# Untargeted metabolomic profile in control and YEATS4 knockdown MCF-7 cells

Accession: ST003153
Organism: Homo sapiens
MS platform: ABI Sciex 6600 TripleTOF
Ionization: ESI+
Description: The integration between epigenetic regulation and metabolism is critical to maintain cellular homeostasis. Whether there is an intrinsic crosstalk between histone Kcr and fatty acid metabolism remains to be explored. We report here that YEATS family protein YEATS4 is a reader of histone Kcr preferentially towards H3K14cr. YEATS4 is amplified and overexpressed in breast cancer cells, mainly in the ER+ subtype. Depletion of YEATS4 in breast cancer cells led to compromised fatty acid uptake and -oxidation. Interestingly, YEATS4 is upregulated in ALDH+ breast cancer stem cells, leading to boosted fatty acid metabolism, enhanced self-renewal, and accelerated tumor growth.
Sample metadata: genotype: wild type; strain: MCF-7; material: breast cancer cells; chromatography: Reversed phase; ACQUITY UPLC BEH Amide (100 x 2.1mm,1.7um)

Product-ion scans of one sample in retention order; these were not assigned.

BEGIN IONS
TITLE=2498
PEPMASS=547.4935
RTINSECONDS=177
81.0742 9
83.0872 24
85.0678 9
95.0890 9
97.1059 14
104.1108 32
109.1035 9
121.1043 14
135.1194 14
184.0773 63
191.1707 9
209.1970 14
237.2392 9
258.1179 9
265.2541 9
450.3200 24
468.3186 52
547.4869 100
END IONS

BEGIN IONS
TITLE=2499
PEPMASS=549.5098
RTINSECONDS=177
57.0713 10
59.0599 5
67.0575 10
69.0703 10
71.0879 7
81.0692 10
83.0846 5
85.1028 7
95.0904 10
97.1004 7
109.1064 7
111.1165 5
123.1185 10
135.1211 7
237.2328 12
239.2458 7
547.4902 10
549.5046 100
END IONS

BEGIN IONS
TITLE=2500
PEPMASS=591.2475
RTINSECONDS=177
179.0591 4
223.0481 6
319.1706 7
363.1571 5
407.1472 100
425.1678 4
549.5013 9
END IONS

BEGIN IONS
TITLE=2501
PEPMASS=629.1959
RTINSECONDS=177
40.0589 1
50.0452 1
59.9542 1
70.9671 1
89.1043 1
138.8979 1
187.1099 1
207.2239 1
223.0481 2
228.0396 1
245.0431 2
247.1132 1
247.2392 1
401.0309 2
407.1386 12
445.0983 11
476.2900 2
629.1915 100
END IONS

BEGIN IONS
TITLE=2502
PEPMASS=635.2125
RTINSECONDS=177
60.9288 2
102.8997 2
191.1551 3
198.0519 2
215.1312 2
229.0615 5
229.8684 2
230.0687 2
245.0387 2
334.6776 2
367.3929 2
408.1857 3
429.1295 23
435.1478 5
451.1047 3
629.1810 18
629.5794 3
635.2164 100
END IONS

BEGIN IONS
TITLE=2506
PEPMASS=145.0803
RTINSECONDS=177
42.0233 6
43.0167 6
54.9854 6
57.0713 6
62.9307 19
69.0003 6
71.0667 6
71.9497 6
81.0491 13
82.0618 6
91.0572 42
97.0784 6
98.9791 13
115.0590 6
117.0605 19
118.0693 100
128.0512 13
145.0839 19
END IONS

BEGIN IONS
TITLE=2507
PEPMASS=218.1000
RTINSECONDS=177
91.0572 3
117.0575 4
118.0662 17
128.0496 3
130.0692 3
132.0465 3
145.0788 100
147.0627 13
157.0872 5
END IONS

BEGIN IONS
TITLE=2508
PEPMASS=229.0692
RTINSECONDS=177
68.9525 25
71.9962 25
74.9109 25
108.0245 25
110.0703 25
118.0632 25
122.9737 25
126.0426 25
140.1431 25
142.0679 25
145.0788 100
146.9230 25
147.0661 25
153.8263 25
190.9029 25
209.9704 25
220.1197 25
223.9519 25
END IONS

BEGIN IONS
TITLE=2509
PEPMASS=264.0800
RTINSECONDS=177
43.0185 3
56.9663 6
65.9677 3
67.9803 17
101.0634 3
149.0463 6
152.0518 3
165.0432 4
166.0250 3
179.0594 100
197.0744 4
220.1197 3
223.0547 7
END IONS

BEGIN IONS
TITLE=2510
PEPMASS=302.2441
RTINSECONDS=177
47.9510 5
60.0839 5
67.0565 5
85.0291 100
98.9777 5
102.0960 10
116.1257 5
123.1250 10
135.0853 5
141.1264 10
143.0076 5
144.1037 5
145.0534 5
146.0674 5
179.0631 19
206.0989 10
223.0526 10
302.2481 10
END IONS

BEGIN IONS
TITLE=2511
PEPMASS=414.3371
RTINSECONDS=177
56.9217 5
60.0817 10
69.0727 5
81.0756 5
85.0303 100
95.0878 5
97.1061 10
103.0425 5
107.0553 5
109.1037 5
123.1218 5
124.9877 5
144.1071 10
145.0585 10
156.1533 10
211.2145 15
229.0789 10
414.3367 65
END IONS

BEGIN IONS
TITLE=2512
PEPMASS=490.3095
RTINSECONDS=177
85.0316 4
86.0989 6
97.0174 2
104.1109 58
146.9826 11
164.0589 2
224.2233 2
230.0669 2
285.2518 6
348.7266 4
349.8771 4
387.1965 4
414.3424 9
429.1797 4
430.1440 4
431.2289 100
447.2631 9
490.3047 18
END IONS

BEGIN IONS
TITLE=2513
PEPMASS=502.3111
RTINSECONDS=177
44.0534 4
104.1095 4
137.0953 3
164.0103 3
195.0142 3
339.2987 5
343.2736 3
361.2961 4
379.2868 4
428.2631 3
431.2406 5
441.2528 10
459.2668 100
490.2923 5
502.3115 23
END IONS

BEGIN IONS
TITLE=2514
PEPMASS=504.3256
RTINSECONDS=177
44.0506 5
62.0618 5
86.1041 5
104.1124 19
146.0011 5
151.0570 5
339.0683 5
341.3131 14
363.2996 11
441.2528 5
443.2685 27
445.2561 16
459.2668 18
460.2733 5
461.2809 100
486.3141 5
502.3178 8
504.3230 33
END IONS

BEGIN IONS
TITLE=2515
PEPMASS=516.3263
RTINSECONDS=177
86.0963 18
94.0614 18
104.1109 45
130.9330 9
141.8553 9
146.9860 27
188.9873 9
191.8906 9
195.0024 9
195.8688 9
198.1511 9
213.0157 9
243.3064 9
445.2472 18
457.2452 100
461.2840 56
473.3020 18
504.3041 18
END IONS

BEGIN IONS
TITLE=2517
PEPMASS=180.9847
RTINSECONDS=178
54.9865 5
71.9532 3
98.9791 100
END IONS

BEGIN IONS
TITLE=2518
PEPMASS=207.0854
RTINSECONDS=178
54.9885 13
57.0586 4
64.9296 4
71.9509 9
72.0832 9
95.0248 4
98.9777 100
110.0761 4
120.0490 4
128.9704 4
130.0676 4
131.1357 4
133.0643 4
134.1282 4
136.1032 4
137.0838 4
143.0664 4
146.0657 4
END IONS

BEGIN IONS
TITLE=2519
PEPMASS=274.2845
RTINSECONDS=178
44.0356 50
62.9953 50
69.0459 50
75.0289 50
88.0780 50
99.0854 50
106.0862 50
111.1403 50
113.0000 50
154.1315 50
156.0357 50
167.0770 50
191.9626 50
203.2118 50
204.8660 50
220.0217 50
226.9843 50
274.2841 100
END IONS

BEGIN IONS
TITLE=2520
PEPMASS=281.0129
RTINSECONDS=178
44.0319 25
56.0504 50
57.0777 25
58.0780 25
81.9995 25
95.0946 25
96.0178 25
112.0400 25
118.8386 25
121.9659 25
124.8699 25
136.0672 50
149.0309 75
150.0293 100
151.0294 75
179.0556 75
263.1939 50
265.0279 50
END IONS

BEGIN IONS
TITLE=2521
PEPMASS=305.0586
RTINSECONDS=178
54.9708 3
67.9826 3
87.9158 3
112.1203 3
116.0440 3
118.0296 3
118.1426 3
123.0969 3
149.0257 7
151.1434 3
152.0432 3
165.0016 3
166.0250 3
170.0437 3
179.0612 100
197.0744 10
223.0484 70
260.1023 7
END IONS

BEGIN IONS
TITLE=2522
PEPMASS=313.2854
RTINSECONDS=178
57.0745 50
59.0729 50
69.0809 50
77.0521 50
85.0303 100
91.0545 100
95.0864 50
103.0154 50
106.9623 50
128.1371 50
133.1015 100
136.0639 50
137.0904 50
149.0223 50
155.9444 50
157.0819 50
179.0612 100
223.0463 100
END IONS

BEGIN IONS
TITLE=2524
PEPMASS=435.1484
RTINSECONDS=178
103.8644 25
121.1153 25
224.1328 50
225.2556 25
229.0619 100
245.1117 25
256.9794 50
280.2608 25
282.8170 21
298.8348 25
299.0219 50
305.0227 25
308.2638 25
309.7090 50
362.1139 50
367.1914 25
421.3403 25
435.1426 25
END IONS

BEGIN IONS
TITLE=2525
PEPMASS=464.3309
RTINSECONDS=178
44.0506 100
69.0213 33
89.0620 33
137.9045 33
142.8832 33
149.0309 33
165.1317 33
176.9014 33
193.7836 33
219.1949 33
231.9445 33
233.2691 33
252.0335 33
268.0381 33
276.3292 33
289.1267 33
303.8580 33
342.0379 33
END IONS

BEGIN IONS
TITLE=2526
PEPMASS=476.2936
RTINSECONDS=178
89.0620 3
120.9700 7
146.0028 7
182.0164 3
195.0142 7
198.0067 3
215.8082 3
219.7445 3
265.9828 3
281.0731 3
313.2832 14
335.2672 7
352.9040 3
353.2685 3
415.2383 17
431.9179 7
433.2450 100
476.2969 19
END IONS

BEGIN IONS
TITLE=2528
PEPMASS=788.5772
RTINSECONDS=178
44.0524 5
62.0652 5
95.0988 5
96.0412 5
104.1052 10
168.0958 5
184.0833 10
235.7786 5
241.9886 5
258.7441 5
310.3276 10
339.3091 5
341.3105 51
348.9235 5
375.1325 5
421.2826 10
482.3614 10
603.5629 100
END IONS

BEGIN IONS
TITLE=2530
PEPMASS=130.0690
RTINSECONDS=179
41.9559 12
43.0333 14
44.0356 12
44.9553 12
47.0319 12
51.0515 12
52.0423 12
54.9468 14
56.0503 14
70.0691 27
77.0386 54
85.0316 14
93.8638 14
102.0491 14
103.0596 27
105.0335 14
128.0511 14
130.0692 100
END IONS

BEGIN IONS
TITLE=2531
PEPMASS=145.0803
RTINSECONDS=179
44.0487 6
53.0304 6
54.0288 6
57.0756 6
62.9295 60
68.0522 6
75.9459 6
77.0386 6
84.0844 6
91.0612 36
97.0839 6
100.0811 6
105.0465 6
116.0303 6
117.0605 18
118.0677 100
128.0495 30
145.0805 12
END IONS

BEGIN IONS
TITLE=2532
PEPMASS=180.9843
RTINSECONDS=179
54.9864 8
71.9556 6
98.9776 100
END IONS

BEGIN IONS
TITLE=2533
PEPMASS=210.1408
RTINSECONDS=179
41.0370 4
42.0315 4
44.0506 4
54.9896 7
56.9652 4
59.0513 14
60.0817 4
62.0585 4
68.0429 4
70.0667 18
71.9628 4
81.0604 4
88.0779 18
98.9790 100
100.0797 7
106.0905 35
116.9906 7
118.0876 11
END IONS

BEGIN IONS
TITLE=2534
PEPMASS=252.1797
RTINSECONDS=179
44.0561 14
59.0502 28
63.9493 14
73.0686 14
74.9327 14
84.0818 14
88.0793 14
96.0729 14
99.0574 28
101.0606 57
106.0876 14
111.8452 14
115.1494 14
136.0639 28
138.0943 28
178.0996 28
179.0819 43
252.1763 100
END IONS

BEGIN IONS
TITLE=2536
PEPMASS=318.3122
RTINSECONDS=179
44.0515 14
58.0651 7
69.0704 14
78.8762 7
81.0718 7
83.0873 14
95.0905 14
98.9790 14
106.0905 7
109.1051 7
147.0797 7
148.0921 14
195.0710 14
195.1829 7
197.9809 7
264.2871 21
282.2901 100
300.2285 14
END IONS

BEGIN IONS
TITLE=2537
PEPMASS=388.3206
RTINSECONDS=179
42.0333 4
57.0713 8
60.0828 15
69.0704 8
71.0868 11
81.0718 8
83.0489 8
85.0290 100
101.0592 8
103.0425 11
111.0470 11
129.0550 33
145.0500 15
147.0712 8
227.2003 8
300.2991 8
311.2343 8
388.3228 95
END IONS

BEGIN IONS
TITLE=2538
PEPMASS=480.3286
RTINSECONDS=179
44.0506 58
62.0596 11
155.0156 3
216.0704 4
265.2590 2
308.3131 5
339.3038 100
END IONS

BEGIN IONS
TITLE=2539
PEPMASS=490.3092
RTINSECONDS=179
62.0629 4
86.0989 9
104.1095 80
121.1045 4
146.9843 7
155.0156 4
184.0813 4
265.2682 4
285.2589 4
308.3107 7
339.3012 100
367.2910 4
419.2715 4
429.1825 16
429.9107 4
431.2288 96
447.2630 10
490.3047 28
END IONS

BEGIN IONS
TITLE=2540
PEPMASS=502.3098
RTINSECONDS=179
104.1095 3
120.9715 3
164.0174 3
339.2960 8
361.2826 5
392.6996 3
429.1825 3
431.2434 6
441.2528 26
459.2607 100
490.3047 6
502.3114 18
END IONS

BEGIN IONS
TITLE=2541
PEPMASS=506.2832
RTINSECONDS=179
62.0164 8
83.0847 8
86.0963 15
104.1095 31
162.9554 8
183.1672 8
184.0871 8
188.0765 8
229.0257 8
238.9310 8
245.2019 8
250.8813 8
441.2587 23
445.2115 31
447.2035 61
459.2638 100
502.3208 31
506.2848 23
END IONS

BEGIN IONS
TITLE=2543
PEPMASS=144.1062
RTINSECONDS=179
42.0370 43
42.9117 43
43.0185 43
44.0067 43
45.0448 43
55.0532 50
56.0503 50
56.9111 43
57.0363 43
58.9779 50
63.0600 43
68.0510 43
69.9104 43
70.0667 100
72.0868 100
80.0966 50
102.9726 50
108.0069 50
END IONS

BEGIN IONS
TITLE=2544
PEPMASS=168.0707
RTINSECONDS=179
45.0316 18
53.0396 24
65.0395 6
67.0576 18
67.9247 12
77.0410 6
78.0434 6
79.0523 6
82.0567 6
84.0805 12
84.9966 12
93.0636 6
94.0641 50
106.0702 18
110.0673 12
122.0622 24
123.0688 12
150.0603 100
END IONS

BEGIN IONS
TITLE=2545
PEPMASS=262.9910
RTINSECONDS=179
69.0517 25
79.8767 25
81.0604 25
82.9388 25
84.9992 25
94.0450 25
95.0508 25
101.0126 50
104.9975 100
106.0688 25
109.8801 25
115.0183 25
118.0036 25
150.0706 50
167.0606 50
199.1057 50
232.0857 100
245.0919 50
END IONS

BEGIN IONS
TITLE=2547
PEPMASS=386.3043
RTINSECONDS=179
60.0839 40
62.9228 20
79.0586 20
81.0731 20
85.0316 100
120.1152 20
136.0688 60
144.1105 20
145.0585 40
162.9788 20
183.1824 20
189.1341 20
234.9980 20
252.1919 20
256.9793 40
259.2620 20
266.1066 20
275.0131 20
END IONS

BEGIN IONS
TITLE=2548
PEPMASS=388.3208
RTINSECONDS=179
57.0745 8
60.0828 16
71.0868 12
85.0316 100
89.0620 4
101.0676 8
103.0425 8
111.0455 26
116.8963 4
129.0566 48
144.1054 8
145.0517 12
147.0627 4
191.1787 8
209.1952 8
267.8357 8
311.2368 16
388.3228 68
END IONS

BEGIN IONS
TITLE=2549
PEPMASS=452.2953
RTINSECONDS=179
44.0506 66
62.0607 18
83.0860 3
85.0264 3
95.0878 3
97.0631 3
107.0887 3
109.1022 3
111.1255 3
137.1348 3
142.0294 3
155.0121 7
198.0620 3
216.0746 4
237.2352 3
280.2702 7
311.2740 100
388.3255 4
END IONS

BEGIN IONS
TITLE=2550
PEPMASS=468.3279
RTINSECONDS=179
44.0496 4
60.0817 2
86.0989 8
104.1109 68
184.0794 100
258.1228 3
285.2470 4
311.2666 4
327.2993 9
450.3146 18
468.3222 33
END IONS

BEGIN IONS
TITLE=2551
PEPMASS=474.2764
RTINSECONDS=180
60.0577 6
104.1095 30
120.9715 12
125.0034 6
133.0804 6
176.9929 6
179.0819 6
184.0813 60
195.0102 12
245.9352 6
247.0981 6
258.1205 6
311.2765 12
327.2967 30
413.2245 18
431.2434 100
450.3146 34
468.3253 40
END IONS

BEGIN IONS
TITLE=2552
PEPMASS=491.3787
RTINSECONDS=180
43.9564 6
86.0989 6
87.0378 6
104.1123 11
105.1142 6
107.1338 6
120.9684 11
146.9843 6
175.1375 6
184.0756 100
199.9713 6
274.8034 11
300.9106 11
302.8177 6
430.2021 17
431.2201 17
432.2216 28
448.2770 11
END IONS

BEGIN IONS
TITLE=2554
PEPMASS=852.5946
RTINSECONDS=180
67.0611 8
139.0687 8
147.0695 8
179.8708 8
223.9182 8
246.9214 8
271.3407 8
368.3665 8
385.2796 15
386.9724 8
404.4130 8
457.2180 15
459.2547 8
468.7207 8
489.8691 8
518.3468 15
527.0316 8
575.5392 100
END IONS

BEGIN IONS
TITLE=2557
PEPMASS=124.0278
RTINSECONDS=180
42.0352 100
62.0065 4
71.9521 4
80.0539 6
81.0541 18
83.0015 6
111.0026 6
118.1029 4
END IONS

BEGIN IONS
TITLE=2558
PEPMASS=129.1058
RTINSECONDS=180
42.0361 60
44.0506 45
45.0477 30
45.9720 13
53.0386 13
55.8905 13
56.0514 15
57.0544 13
58.8883 13
59.0632 45
68.0522 15
69.0424 15
71.0525 15
81.0516 45
82.0542 100
83.0604 60
85.0835 15
111.0870 15
END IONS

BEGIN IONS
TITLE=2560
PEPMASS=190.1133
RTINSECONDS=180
45.0335 4
55.0553 3
56.0514 2
57.0597 2
71.9521 2
72.0821 100
98.9777 4
118.0693 2
145.0805 2
END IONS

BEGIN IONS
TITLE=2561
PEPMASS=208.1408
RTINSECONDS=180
53.0396 4
55.0584 4
58.0673 19
59.0729 8
60.0817 19
72.0856 11
77.0410 8
79.0548 66
84.9954 8
103.0568 100
105.0768 8
107.0495 53
121.0705 8
123.0735 8
126.0205 8
131.0520 34
192.1496 11
193.1542 35
END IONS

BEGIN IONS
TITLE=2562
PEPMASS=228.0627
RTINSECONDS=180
52.0312 50
60.0828 50
65.9460 50
82.9823 100
98.9777 100
99.9799 50
103.9260 50
107.0626 100
110.0924 50
119.0042 50
122.9800 50
151.0743 50
167.8098 50
174.0679 50
178.8826 50
180.0744 50
191.8419 50
208.1741 100
END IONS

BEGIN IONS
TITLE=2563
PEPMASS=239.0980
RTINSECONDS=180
50.0413 6
54.9875 6
82.9823 6
89.0421 6
98.9763 100
108.0464 6
119.0962 6
119.8396 6
125.0804 6
127.0750 6
129.0726 6
133.0837 6
137.9820 6
138.9942 6
151.1624 6
154.8634 6
180.1404 6
183.0246 6
END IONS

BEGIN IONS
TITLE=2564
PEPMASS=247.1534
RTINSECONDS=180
60.0817 31
91.0572 3
115.0605 3
118.0662 33
136.0655 6
142.0696 5
143.0765 8
144.0852 24
146.0640 100
160.0817 3
170.0657 7
188.0765 32
END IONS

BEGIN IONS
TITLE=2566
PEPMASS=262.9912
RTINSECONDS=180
98.9749 67
104.0536 33
104.9947 100
107.8799 33
108.9100 33
127.0750 33
132.0869 67
137.0394 33
141.0129 33
142.0428 33
147.0797 67
152.8622 33
161.0843 33
166.0286 33
167.1096 33
176.0202 33
232.0858 100
233.0931 67
END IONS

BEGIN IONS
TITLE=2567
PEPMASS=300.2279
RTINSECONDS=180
60.0806 8
69.0762 17
80.9491 8
83.9491 17
85.0316 100
89.0633 17
97.0687 8
100.9829 8
104.9976 8
109.0097 8
111.1240 8
136.0672 25
139.1168 8
149.1355 8
150.0879 8
194.0439 8
196.9481 17
214.9626 17
END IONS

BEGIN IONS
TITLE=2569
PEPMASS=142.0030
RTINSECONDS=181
43.0047 29
44.0506 67
53.9668 29
55.9105 29
56.8974 29
57.9934 29
59.0632 33
60.0469 29
61.0167 29
62.0065 100
62.9764 29
64.9489 33
65.0860 29
66.0464 29
70.0479 29
76.0623 29
84.0638 33
95.1221 33
END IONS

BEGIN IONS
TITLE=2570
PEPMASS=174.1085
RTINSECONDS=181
43.0545 7
44.0515 10
68.8988 3
69.0727 7
70.9033 3
72.0212 3
74.9315 7
86.0976 79
96.0743 3
103.0511 3
113.9852 3
117.0560 3
119.0655 7
129.0566 3
130.0676 100
132.0320 3
156.0655 7
157.0820 19
END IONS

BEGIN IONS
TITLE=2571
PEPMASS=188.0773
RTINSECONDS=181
43.0194 20
57.0512 20
72.0821 100
84.0870 20
86.1055 20
91.0505 20
100.0783 40
112.1427 20
115.0605 20
117.0590 40
118.0693 100
130.0708 20
142.0663 40
143.0782 60
144.0869 60
146.0657 60
181.2248 40
184.1672 40
END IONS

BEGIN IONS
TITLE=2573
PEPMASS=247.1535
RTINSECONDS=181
60.0806 21
91.0545 7
117.0757 2
118.0678 28
136.0639 4
142.0713 4
143.0798 4
144.0852 23
146.0623 100
160.0817 3
170.0657 6
188.0765 27
END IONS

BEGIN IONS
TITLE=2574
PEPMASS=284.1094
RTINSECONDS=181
45.0373 7
54.8948 3
57.0692 7
59.0545 3
60.0828 7
89.0607 7
98.0654 3
98.9833 3
117.0620 3
118.0800 3
119.0333 3
127.8731 3
130.9699 3
133.0902 3
136.0655 100
146.0640 17
148.0733 7
188.0746 7
END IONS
